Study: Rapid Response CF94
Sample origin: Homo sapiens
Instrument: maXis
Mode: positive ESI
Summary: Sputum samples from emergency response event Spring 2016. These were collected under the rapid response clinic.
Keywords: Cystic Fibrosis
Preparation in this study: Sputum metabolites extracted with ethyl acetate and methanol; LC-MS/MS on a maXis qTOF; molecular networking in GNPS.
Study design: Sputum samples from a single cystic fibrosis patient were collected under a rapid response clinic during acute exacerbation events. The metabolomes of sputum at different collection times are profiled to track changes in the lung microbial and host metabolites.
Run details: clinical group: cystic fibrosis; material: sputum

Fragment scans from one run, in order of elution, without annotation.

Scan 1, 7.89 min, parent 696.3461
strong (>30%): 184.0716 337.2685 581.2438 637.3068 659.2850
medium (5-30%): 105.0720 120.0856 146.9847 167.0932 186.0778 206.1865 215.1761 265.2663 311.2908 335.2664 338.2883 392.2646 550.1660 582.2436 583.4115 635.1634 637.4548 638.3099 639.3169 640.4655 658.4982 660.3073 677.2707

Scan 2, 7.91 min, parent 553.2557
strong (>30%): 553.2563
medium (5-30%): 104.1329 119.0870 120.0953 121.0875 138.8963 140.0678 152.0791 155.0039 155.1066 164.9216 169.0440 177.1054 184.0692 215.1500 226.0461 246.1447 265.1309 267.0728 276.1170 280.0748 301.1455 341.2123 355.0678 379.4186 394.4227 419.1850 465.2067

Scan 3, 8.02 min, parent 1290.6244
strong (>30%): 637.3047 638.3044 654.3293 659.2845
medium (5-30%): 221.1095 313.3426 315.1855 366.1350 386.8876 458.8621 520.5096 522.0208 542.5329 543.4222 546.3918 560.3916 637.3788 638.4162 639.3109 649.3546 650.4592 653.4232 654.4907 655.3360 656.3799 658.3378 660.2914 740.5130

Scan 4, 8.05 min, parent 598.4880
strong (>30%): 138.0531 144.0645 177.1107 204.0900 236.2356 264.2665
medium (5-30%): 96.0453 104.1074 111.1244 126.0548 129.0714 133.0867 137.8301 138.0846 168.0636 184.0680 186.0797 221.1331 243.0761 253.0921 263.1115 280.2612 282.0377 282.2765 286.3133 312.1578 476.4928 564.5494

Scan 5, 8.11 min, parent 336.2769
strong (>30%): 184.0713
medium (5-30%): 97.0395 99.0429 101.8998 103.0527 106.0687 121.0996 135.1205 137.1287 139.1120 150.0638 151.1077 166.0596 167.1012 173.1338 180.0860 180.1767 185.0789 205.2517 217.1989 221.1542 222.9875 223.1686 234.1356 250.2517 252.2255 279.1809 296.1451

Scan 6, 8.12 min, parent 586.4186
strong (>30%): 104.1066 327.2251 527.3474
medium (5-30%): 113.0625 165.0877 166.0698 168.1099 170.1158 172.2222 181.1064 183.0160 186.8109 217.0788 236.0923 255.0906 272.2663 278.1788 305.1806 307.2258 324.1306 330.1814 340.6950 347.4312 360.1389 382.3073 528.3547 551.3376 584.5459

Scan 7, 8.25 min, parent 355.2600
strong (>30%): 109.1033 125.0012 184.0731
medium (5-30%): 93.1074 95.0836 100.0224 113.1005 119.0859 120.0770 123.0773 128.0685 131.0049 131.0840 145.0992 153.1572 160.1048 177.1584 192.0827 211.1110 217.1900 225.1535 249.2416 265.2663 308.2055 311.2244 311.3156 322.2864 335.2319

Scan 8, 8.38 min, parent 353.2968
strong (>30%): 184.0713 264.2632
medium (5-30%): 55.0495 95.0894 101.0467 104.1187 109.1012 110.8709 123.1160 125.0209 128.9856 131.0867 135.1203 137.1309 147.1125 160.1248 183.1395 185.0769 256.2619 262.2533 265.2733 274.2572 278.2217 295.2513 296.2631 312.3264 317.2862 351.2092

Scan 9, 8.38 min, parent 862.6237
strong (>30%): 184.0728 264.2671 502.4940 503.3685 504.3736 520.5084 521.5119
medium (5-30%): 126.0498 146.8402 185.0896 204.1055 215.1384 265.2679 292.0970 363.2917 381.2882 393.2747 509.3636 516.4855 520.5607 520.6453 521.4686 540.5343 595.4813 601.5207 602.5159 603.5299 845.6068

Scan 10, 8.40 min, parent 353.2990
strong (>30%): 184.0708 264.2698
medium (5-30%): 95.0875 109.1013 111.1202 135.1135 151.1126 162.1055 169.1165 181.0850 186.0740 201.1601 236.1992 245.1695 254.1453 258.2552 264.3171 265.2639 266.2809 277.3340 284.2856 291.1468 292.1380 305.2813 308.3661 317.1755 351.2057 351.2592

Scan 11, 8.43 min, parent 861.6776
strong (>30%): 184.0713 503.3686 504.3731
medium (5-30%): 264.2674 381.2953 382.2962 502.4963 503.4491 516.4771 520.5095 521.5109 601.5175 603.5379 604.5392 844.5951 845.5989
weak (<5%): 142.9405 172.1413 185.0766 199.1102 218.1138 244.1683 266.2711 283.2475 407.1888 503.5005 504.4322 644.0369

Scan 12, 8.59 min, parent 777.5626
strong (>30%): 184.0715 361.2704
medium (5-30%): 119.0869 121.0983 147.1172 184.1016 185.0770 203.1769 339.2826 362.2738 387.2869 388.2884 390.2825 635.5493
weak (<5%): 105.0702 171.1136 197.1178 337.2683 385.2778 416.2902 634.6055 775.5975

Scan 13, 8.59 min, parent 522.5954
strong (>30%): 350.3733 522.5951
medium (5-30%): 116.0513 163.1191 171.1072 184.0756 186.0741 197.0397 215.0711 222.1152 226.0907 248.1159 251.1025 262.1480 268.2758 313.2717 351.3759 368.3888 369.4008 370.4051 413.1987 448.3559 451.8626 460.2888 464.5144 482.4000 504.3771 520.3183

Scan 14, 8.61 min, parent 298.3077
strong (>30%): 298.3076
medium (5-30%): 60.0784 102.0897 103.0948 105.0739 107.0883 109.1052 116.1061 117.0921 130.1228 131.0887 139.1234 144.1352 149.1323 157.1380 159.1628 161.1273 172.1704 173.0916 179.1054 181.0793 198.1741 209.0131 231.1216 240.2330 262.2639 280.2988 295.0870

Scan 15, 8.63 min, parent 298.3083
strong (>30%): 298.3056
medium (5-30%): 100.0760 102.0913 103.0949 105.0708 107.0884 110.0916 119.0836 124.1180 130.1246 134.0664 144.1432 145.0824 151.1051 159.1553 166.1644 173.0891 183.1153 186.1818 195.1165 200.1941 201.2050 240.1223 246.0259 254.2972 257.1070 278.1387 280.2967

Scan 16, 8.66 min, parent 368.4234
strong (>30%): 368.4240
medium (5-30%): 100.0721 109.1033 121.1058 125.0921 133.0975 135.1157 137.0611 138.1337 149.0306 149.0985 175.1445 176.0727 179.0604 179.1029 179.1748 181.1384 186.0725 189.0561 200.1689 203.1298 241.8195 290.8346 295.1147 309.1378 324.3128 338.2922 349.2674

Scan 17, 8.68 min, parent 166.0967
strong (>30%): 109.0730 124.0876 125.0888
medium (5-30%): 110.0583 141.0716 152.1062
weak (<5%): 107.0614

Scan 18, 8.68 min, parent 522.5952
strong (>30%): 184.0668 350.3712 522.5934
medium (5-30%): 105.0721 123.0795 124.9943 144.0977 155.0129 163.1472 174.0923 187.1478 196.0591 219.0541 223.0912 240.1871 257.2155 263.2148 270.3134 281.1538 300.0559 315.2314 324.6531 348.2652 351.3905 368.3864 417.3756 504.3793 520.3553

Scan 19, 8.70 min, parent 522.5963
strong (>30%): 350.3755 522.5938
medium (5-30%): 109.0991 125.0542 127.0067 131.0685 133.0878 184.0706 185.0922 191.1746 250.2440 251.1216 257.9172 264.2669 265.1336 267.1182 279.1906 279.2636 293.0965 344.3403 350.1780 351.3805 368.3887 397.2978 426.2094 481.3793 504.3883 520.6769

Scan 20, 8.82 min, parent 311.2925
strong (>30%): 91.0571 95.0875 102.0924 107.0577 107.0847 111.1160 116.1064 123.1567 124.0804 126.0298 131.1277 135.0557 135.1134 139.1119 144.1359 149.0258 149.1350 154.1551 177.1611 197.1098 198.1772 203.1724 228.2361 230.1409 284.2949 291.1195 309.1414 309.1974

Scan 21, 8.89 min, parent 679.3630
strong (>30%): 184.0715
medium (5-30%): 104.1086 121.1117 167.0447 185.0741 214.1077 279.1093 335.1797 509.1799 565.2444 566.2457 621.3090 643.2988 676.4731 677.4251
weak (<5%): 99.9887 126.0031 133.0857 183.8587 186.0781 287.1584 313.2682 333.9704 388.1047 461.2840 503.3749 565.3373 622.3110

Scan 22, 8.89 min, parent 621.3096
strong (>30%): 223.0495 279.1131 335.1756 509.1832
medium (5-30%): 184.0635 213.1624 215.1470 223.0974 241.0538 243.1794 264.2686 271.2021 280.1147 295.1048 297.1263 339.2877 355.8102 370.3004 453.1240 454.1369 477.9982 510.1870 511.1990 513.5224 558.0195 558.0792 565.2470 621.3114

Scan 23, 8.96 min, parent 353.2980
strong (>30%): 184.0724
medium (5-30%): 95.0854 102.0019 105.0699 109.1018 111.0886 111.1200 117.0749 121.1180 123.1137 124.0847 125.0006 125.1297 151.8266 168.2204 181.0767 185.0780 185.1354 196.2063 221.2205 238.1058 264.2675 265.2671 269.2501 303.2490 305.2460 335.3079 336.1237

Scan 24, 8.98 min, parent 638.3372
strong (>30%): 271.2030 335.1770 509.1814 510.1860
medium (5-30%): 121.1137 133.0856 140.0818 153.0022 173.1493 184.0702 193.0370 201.1205 213.1617 215.1383 223.0486 239.0424 241.0535 241.1910 279.1129 322.1561 389.3387 414.2786 453.1214 477.3233 565.2516 566.2556 621.3077 622.3155

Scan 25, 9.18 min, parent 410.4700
strong (>30%): 410.4697
medium (5-30%): 49.0794 93.0711 99.0470 109.0952 111.1099 120.0837 124.9990 133.0148 140.1503 141.0884 151.0713 169.1633 184.0742 198.1244 199.1077 215.2555 222.0537 232.1661 249.1008 264.2732 288.1431 295.1358 298.2251 366.2116 368.1504 387.3810 394.3249

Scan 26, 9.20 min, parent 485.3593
strong (>30%): 483.5310 485.3587
medium (5-30%): 95.0837 103.0648 133.0926 138.0637 147.0549 151.1469 157.1708 172.0754 178.0964 207.2100 217.1053 227.2433 243.1693 254.2767 259.1065 272.3057 274.2642 283.2561 311.0915 326.2860 353.1905 382.3654 441.4496 465.5117 482.5277 483.3533

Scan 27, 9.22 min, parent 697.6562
strong (>30%): 184.0721 337.2719
medium (5-30%): 61.9836 146.9784 155.0085 245.2253 263.2314 279.2728 280.2794 307.2919 311.2517 338.2751 338.3472 339.2841 360.3221 360.3689 361.3263 362.2585 364.2542 394.2058 519.4172 559.5093 560.5021
weak (<5%): 107.0911 231.1190 321.2952 330.9150 542.3431

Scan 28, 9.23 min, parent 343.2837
strong (>30%): 184.0715 264.2671
medium (5-30%): 61.0049 97.1001 123.0817 138.1361 143.0570 151.1517 159.0427 183.0632 185.0754 186.0786 203.0959 214.1048 231.1462 256.2637 257.2826 260.1505 262.2483 265.2679 275.8365 281.1772 281.9043 285.2972 327.0932 340.3563 341.2566 341.3593

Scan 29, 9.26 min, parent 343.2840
strong (>30%): 184.0717 264.2657 265.2688
medium (5-30%): 70.0557 95.0855 109.1054 110.9233 133.0626 135.1180 149.1349 177.8628 185.0760 188.9768 219.1688 224.1732 256.2610 257.2633 257.2856 263.2372 266.3034 278.1388 284.2846 285.2913 298.3024 311.2068 328.1688 341.2711 341.3549

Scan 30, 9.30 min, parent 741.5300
strong (>30%): 184.0722 361.2726
medium (5-30%): 146.9150 149.1327 201.1607 203.1792 204.1850 306.2743 313.2727 362.2737 378.2751 598.5250 599.5056 600.5050 680.4861 682.4738 683.4881 685.4343 741.5228
weak (<5%): 108.0450 119.0864 135.1134 164.0091 174.1369 175.1482 287.2443 294.3402 549.4999

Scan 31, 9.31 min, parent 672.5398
strong (>30%): 184.0734 236.2352 264.2657 265.2725
medium (5-30%): 118.0860 121.0995 133.0858 153.0861 183.1748 206.1499 237.0909 237.2363 247.0313 252.0869 252.2644 255.0876 265.2119 295.1377 383.3110 396.2641 411.3473 453.2000 455.9250 474.4701 492.4748 501.2235 518.3130 610.4668

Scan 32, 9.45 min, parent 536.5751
strong (>30%): 536.5742
medium (5-30%): 110.0710 128.8842 132.1038 138.0590 161.0923 167.0883 196.1010 243.1600 254.2878 255.1097 264.2680 277.1918 282.2884 282.3116 284.2994 403.2397 471.2633 475.2849 528.4535 533.3567
weak (<5%): 185.1330 242.8718 300.2800 439.3221 491.3748 496.3311 518.5255

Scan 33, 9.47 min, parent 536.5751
strong (>30%): 536.5750
medium (5-30%): 100.0623 108.0514 123.1414 128.0800 149.0576 151.0957 157.0837 178.0726 200.1018 221.1512 243.1633 254.2820 264.2967 279.1514 280.1752 284.2893 285.2859 287.1082 289.1461 379.3249 425.3901 446.2071 475.2551 476.6819 532.4966 533.5521 534.8615

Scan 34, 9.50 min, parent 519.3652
strong (>30%): 97.0707 519.3618
medium (5-30%): 109.1054 115.0771 123.1170 123.8591 137.0635 178.1175 182.0492 249.1287 257.1232 264.2692 277.1089 283.1940 324.2951 336.8607 381.2081 382.1284 383.2483 407.2387 407.3131 409.2450 409.3174 473.4101 509.9203 516.4632 517.2449 517.4122

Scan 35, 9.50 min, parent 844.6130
strong (>30%): 184.0706
medium (5-30%): 185.0758 186.0699 264.2639 265.1047 320.0849 357.2475 361.2638 362.1862 363.2652 387.3021 444.2100 451.3184 480.5117 482.5072 504.5154 507.2442 508.3819 520.5018 601.5262 784.5646 816.6647 824.5739 840.6679 844.6050
weak (<5%): 163.0762 261.2191 365.3215

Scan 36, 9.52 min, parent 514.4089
strong (>30%): 181.0473 199.0554
medium (5-30%): 97.1020 109.0651 110.0687 111.1180 112.0397 115.0524 125.0577 132.1059 135.0463 153.0587 182.0542 183.0531 197.1514 203.1381 219.1363 237.1070 255.2471 257.1229 265.2177 279.1174 310.1065 410.4035 421.3970 480.1936 512.5535 512.6030

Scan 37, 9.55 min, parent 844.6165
strong (>30%): 184.0728
medium (5-30%): 104.1086 123.1171 127.0427 146.0971 165.0903 185.0749 218.1374 239.1138 240.0826 263.1440 264.2706 323.1866 376.1412 421.3447 424.8610 502.4943 503.5043 521.5035 541.4041 657.5153 702.5487 770.5679 782.5713 783.5725 841.6370 842.6003 843.1023

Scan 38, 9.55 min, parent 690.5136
strong (>30%): 184.0728
medium (5-30%): 164.0117 179.2122 185.0753 507.4863 549.4863 550.4883 683.4965
weak (<5%): 104.1066 117.0923 149.1205 176.0913 239.2610 250.1464 250.2470 255.1541 264.2641 268.2601 309.1556 312.6711 326.2778 491.4762 549.5703 551.5618

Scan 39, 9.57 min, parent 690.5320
strong (>30%): 184.0722
medium (5-30%): 119.9139 125.0589 125.9675 185.0759 239.2326 251.2555 302.1397 549.4897 550.4955
weak (<5%): 113.0584 154.1035 175.1432 191.2107 234.2240 254.2407 280.2676 281.2709 311.2455 326.2694 351.2136 371.3533 381.3056 391.2441 426.2555 505.2457 508.4946 597.1571

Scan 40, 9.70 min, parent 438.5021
strong (>30%): 438.5023
medium (5-30%): 141.0978 186.2192 214.2535 263.2312 334.2322 347.1722 432.7146
weak (<5%): 131.0869 142.1196 148.1247 197.0765 221.2191 235.1283 240.2645 242.2806 247.2407 249.1101 270.3086 293.1311 336.3651 337.3392 347.3426 348.0950 391.2558 414.7973 424.3737 435.4147

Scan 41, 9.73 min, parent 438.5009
strong (>30%): 438.5024
weak (<5%): 129.1033 168.0637 168.1230 184.0718 184.0907 186.2190 205.1893 216.1750 218.0113 221.0743 228.2454 240.2676 242.2817 243.2811 276.0944 282.2251 288.1363 306.3244 309.1629 314.6992 329.1604 330.1637 331.1288 359.2873 377.2371 395.2924 423.8540

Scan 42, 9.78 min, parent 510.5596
strong (>30%): 510.5602
medium (5-30%): 109.1003 111.1172 123.1303 128.1136 130.0489 139.0581 155.0647 156.1482 159.0703 234.1204 254.1296 254.2807 258.2866 282.3146 286.3087 354.3226 354.9446 355.3792 366.2378 391.3375 408.3795 409.3740 425.4101 441.3659 492.5532 493.5479 508.5768

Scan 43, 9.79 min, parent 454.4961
strong (>30%): 454.4961
medium (5-30%): 98.0229 111.1185 117.0730 124.1181 133.1017 140.1266 156.1756 167.0678 183.0564 185.1979 188.0424 199.1832 202.2301 226.2512 226.2751 227.2475 230.2482 254.2834 255.2854 257.1870 258.2791 282.3170 282.3518 286.3102 299.2303 436.4844 452.5229

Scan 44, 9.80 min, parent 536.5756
strong (>30%): 536.5745
weak (<5%): 95.0895 109.0702 124.0540 137.1358 179.1005 185.1520 193.0842 204.1881 254.2840 263.2311 265.2636 280.2623 301.2177 379.8939 380.3278 380.3551 394.3482 400.8604 407.8030 414.2914 425.4472 436.4148 475.3674 490.3885 492.5467 534.5945 534.8381

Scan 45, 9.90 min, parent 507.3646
strong (>30%): 109.1076 124.0828 137.1335 153.1672 155.1415 163.1499 182.1620 226.2466 254.2776 258.2800 263.2569 265.2765 269.1333 282.3130 286.3164 299.2195 314.2443 325.7826 356.0353 357.1276 369.2875 492.5463
medium (5-30%): 110.0897 197.0737 243.1536 323.1545 434.1753 505.3839

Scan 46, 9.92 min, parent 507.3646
strong (>30%): 95.0894 121.1029 197.1879 206.0897 221.1095 226.2494 254.2796 258.2719 282.3130 286.3126 305.2465 352.3129 419.3109 461.2779 469.4610 477.4061 492.5496 500.4755
medium (5-30%): 113.1323 205.1605 237.1012 283.3177 311.1508 311.3026 335.1336 342.2744 347.1792 397.3294

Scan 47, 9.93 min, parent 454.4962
strong (>30%): 187.0358 454.4971
medium (5-30%): 99.0292 102.0585 111.1183 123.0775 166.1674 184.2067 184.2391 188.0392 189.0565 198.2159 202.2150 202.7734 205.0431 226.2488 230.2463 231.2520 254.2813 258.2764 265.2962 282.3137 322.2799 367.3194 374.1626 413.2929 436.4854 452.5188

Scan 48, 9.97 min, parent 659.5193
strong (>30%): 409.3302 659.5211
medium (5-30%): 109.1160 121.0987 133.0882 152.1163 166.0854 179.1140 184.0708 209.1489 232.0722 233.1454 239.2336 272.0699 355.2854 378.2665 381.3135 382.3389 385.1269 453.3315 454.3223 497.2975 523.4942 543.4509 543.5529 549.4863 597.3856 656.4969

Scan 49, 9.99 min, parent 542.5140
strong (>30%): 283.2606 380.3312
medium (5-30%): 114.0537 122.0792 125.1343 132.1037 137.1362 162.1358 164.1210 184.0742 274.1421 280.8172 283.3089 284.2711 299.1303 324.2878 360.3113 381.3360 382.3576 438.4014 482.5228 493.5644 523.4113 539.4402 539.5882 540.4340 540.4882 542.5084

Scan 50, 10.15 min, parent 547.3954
strong (>30%): 545.4641 547.3979
medium (5-30%): 109.1158 135.1150 137.1333 147.1150 163.0711 202.0972 205.0979 237.2206 244.1636 264.2801 266.1447 271.1830 284.2721 285.2646 299.2136 342.0906 353.2625 355.3055 357.1536 403.2794 438.3668 459.3383 486.2328 497.8908 527.1517 541.9219

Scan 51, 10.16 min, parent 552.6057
strong (>30%): 133.0871 254.2822 255.2839 268.2979 270.2747 271.2795 282.3124 283.2648 283.3165 284.2984 296.3283 311.2934 464.5166 492.5569 550.6271
medium (5-30%): 124.9477 151.1443 227.1922 270.3004 286.3085 288.3293 296.1641 312.2945 324.3023 349.2193 366.3975 394.3454 502.4163
